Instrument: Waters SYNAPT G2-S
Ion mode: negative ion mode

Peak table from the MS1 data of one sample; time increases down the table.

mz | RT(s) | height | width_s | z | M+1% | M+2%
394.845 | 841 | 1.2e3 | 12 | - | - | -
294.885 | 841 | 1.1e3 | 27 | - | - | -
462.830 | 841 | 1.0e3 | 15 | - | - | -
148.918 | 841 | 9.6e2 | 15 | - | - | -
544.814 | 841 | 9.2e2 | 15 | - | - | -
152.915 | 841 | 8.9e2 | 19 | - | - | -
102.971 | 841 | 8.7e2 | 34 | - | - | -
510.801 | 841 | 7.6e2 | 11 | - | - | -
150.937 | 841 | 6.8e2 | 30 | - | - | -
278.912 | 841 | 6.5e2 | 19 | - | - | -
226.964 | 841 | 5.5e2 | 42 | - | - | -
325.903 | 841 | 5.2e2 | 34 | - | - | -
132.927 | 841 | 5.0e2 | 27 | - | - | -
362.869 | 841 | 3.8e2 | 22 | - | - | -
145.930 | 841 | 3.5e2 | 23 | - | - | -
146.961 | 845 | 5.1e3 | 31 | - | - | -
440.881 | 845 | 3.4e3 | 22 | - | - | -
508.866 | 845 | 2.3e3 | 27 | - | - | -
372.896 | 845 | 2.2e3 | 22 | - | - | -
512.844 | 845 | 2.1e3 | 19 | - | - | -
224.937 | 845 | 2.0e3 | 31 | - | - | -
308.886 | 845 | 1.5e3 | 27 | - | - | -
376.874 | 845 | 1.3e3 | 23 | - | - | -
580.829 | 845 | 1.3e3 | 22 | - | - | -
382.889 | 845 | 1.0e3 | 38 | - | - | -
576.853 | 845 | 9.8e2 | 27 | - | - | -
648.815 | 845 | 8.4e2 | 22 | - | - | -
218.981 | 845 | 7.9e2 | 27 | - | - | -
354.891 | 845 | 7.2e2 | 19 | - | - | -
570.836 | 845 | 6.7e2 | 15 | - | - | -
664.786 | 845 | 6.7e2 | 34 | - | - | -
118.966 | 845 | 6.2e2 | 31 | - | - | -
246.884 | 845 | 5.4e2 | 61 | - | - | -
314.904 | 845 | 5.0e2 | 31 | - | - | -
732.769 | 845 | 4.2e2 | 27 | - | - | -
330.837 | 845 | 4.2e2 | 27 | - | - | -
160.921 | 845 | 3.7e2 | 27 | - | - | -
614.772 | 845 | 2.8e2 | 31 | - | - | -
159.893 | 845 | 2.5e2 | 46 | - | - | -
291.878 | 845 | 2.5e2 | 23 | - | - | -
166.924 | 845 | 2.4e2 | 19 | - | - | -
444.859 | 849 | 2.1e3 | 22 | - | - | -
450.875 | 849 | 1.6e3 | 34 | - | - | -
428.893 | 849 | 4.9e2 | 31 | - | - | -
311.931 | 849 | 4.8e2 | 30 | - | - | -
352.914 | 849 | 4.7e2 | 30 | - | - | -
284.928 | 849 | 4.2e2 | 27 | - | - | -
160.892 | 849 | 3.2e2 | 38 | - | - | -
339.863 | 852 | 9.7e2 | 34 | - | - | -
248.899 | 852 | 4.3e2 | 19 | - | - | -
461.837 | 857 | 3.5e2 | 19 | - | - | -
136.862 | 857 | 3.5e2 | 22 | - | - | -
167.910 | 860 | 8.3e2 | 30 | - | - | -
456.853 | 860 | 7.6e2 | 53 | - | - | -
326.797 | 860 | 5.9e2 | 30 | - | - | -
660.710 | 860 | 5.2e2 | 50 | - | - | -
676.643 | 860 | 2.9e2 | 30 | - | - | -
592.826 | 860 | 2.7e2 | 15 | - | - | -
408.817 | 864 | 5.7e3 | 38 | 1 | 15 | -
294.827 | 864 | 4.0e3 | 42 | - | - | -
262.855 | 864 | 2.8e3 | 30 | - | - | -
576.724 | 864 | 1.8e3 | 30 | - | - | -
508.739 | 864 | 1.7e3 | 27 | - | - | -
544.787 | 864 | 1.7e3 | 34 | - | - | -
336.855 | 864 | 1.6e3 | 30 | - | - | -
296.842 | 864 | 1.6e3 | 30 | - | - | -
498.783 | 864 | 1.5e3 | 42 | - | - | -
472.826 | 864 | 1.5e3 | 27 | - | - | -
344.808 | 864 | 1.5e3 | 42 | 1 | 27 | -
222.844 | 864 | 1.0e3 | 27 | - | - | -
338.836 | 864 | 9.9e2 | 34 | - | - | -
312.836 | 864 | 9.7e2 | 30 | - | - | -
712.693 | 864 | 9.4e2 | 23 | - | - | -
408.782 | 864 | 8.9e2 | 27 | - | - | -
470.785 | 864 | 7.4e2 | 15 | - | - | -
540.711 | 864 | 7.4e2 | 30 | - | - | -
460.795 | 864 | 7.0e2 | 30 | - | - | -
144.943 | 864 | 5.0e2 | 50 | - | - | -
364.796 | 864 | 5.0e2 | 23 | - | - | -
325.861 | 864 | 4.4e2 | 27 | - | - | -
848.569 | 864 | 4.3e2 | 27 | - | - | -
418.807 | 864 | 4.3e2 | 27 | - | - | -
330.803 | 864 | 4.2e2 | 22 | - | - | -
638.693 | 864 | 3.7e2 | 15 | - | - | -
392.808 | 864 | 3.7e2 | 19 | - | - | -
542.713 | 864 | 3.7e2 | 30 | - | - | -
832.588 | 864 | 3.3e2 | 23 | - | - | -
446.798 | 864 | 2.9e2 | 41 | - | - | -
610.776 | 864 | 2.2e2 | 22 | - | - | -
476.768 | 868 | 2.2e3 | 27 | - | - | -
250.838 | 868 | 1.7e3 | 45 | - | - | -
308.860 | 868 | 1.5e3 | 22 | - | - | -
218.867 | 868 | 1.3e3 | 27 | - | - | -
644.709 | 868 | 1.2e3 | 34 | - | - | -
430.798 | 868 | 1.1e3 | 34 | - | - | -
440.753 | 868 | 9.3e2 | 22 | - | - | -
540.809 | 868 | 6.7e2 | 27 | - | - | -
562.691 | 868 | 5.1e2 | 30 | - | - | -
478.767 | 868 | 4.8e2 | 19 | - | - | -
474.772 | 868 | 4.8e2 | 27 | - | - | -
238.838 | 868 | 4.6e2 | 30 | - | - | -
486.758 | 868 | 4.3e2 | 23 | - | - | -
530.721 | 868 | 4.1e2 | 23 | - | - | -
606.758 | 868 | 4.1e2 | 33 | - | - | -
482.808 | 868 | 4.1e2 | 34 | - | - | -
510.738 | 868 | 3.5e2 | 23 | - | - | -
646.712 | 868 | 3.0e2 | 22 | - | - | -
664.664 | 868 | 2.9e2 | 19 | - | - | -
307.851 | 868 | 2.6e2 | 27 | - | - | -
712.635 | 868 | 2.5e2 | 23 | - | - | -
622.697 | 868 | 2.4e2 | 19 | - | - | -
366.790 | 868 | 2.3e2 | 15 | - | - | -
630.673 | 872 | 5.9e2 | 27 | - | - | -
722.648 | 872 | 5.2e2 | 30 | - | - | -
654.672 | 872 | 3.8e2 | 15 | - | - | -
420.806 | 872 | 3.7e2 | 19 | - | - | -
532.753 | 872 | 3.5e2 | 38 | - | - | -
395.787 | 872 | 3.4e2 | 19 | - | - | -
294.847 | 872 | 3.2e2 | 15 | - | - | -
296.824 | 872 | 2.9e2 | 23 | - | - | -
643.713 | 872 | 2.6e2 | 22 | - | - | -
796.621 | 872 | 2.4e2 | 27 | - | - | -
526.779 | 875 | 5.8e2 | 30 | - | - | -
310.859 | 875 | 5.5e2 | 27 | - | - | -
464.769 | 875 | 4.4e2 | 30 | - | - | -
748.644 | 875 | 3.7e2 | 19 | - | - | -
475.770 | 875 | 2.8e2 | 22 | - | - | -
398.787 | 875 | 2.6e2 | 27 | - | - | -
578.723 | 879 | 5.6e2 | 27 | - | - | -
645.709 | 879 | 2.8e2 | 15 | - | - | -
680.760 | 883 | 5.4e2 | 34 | - | - | -
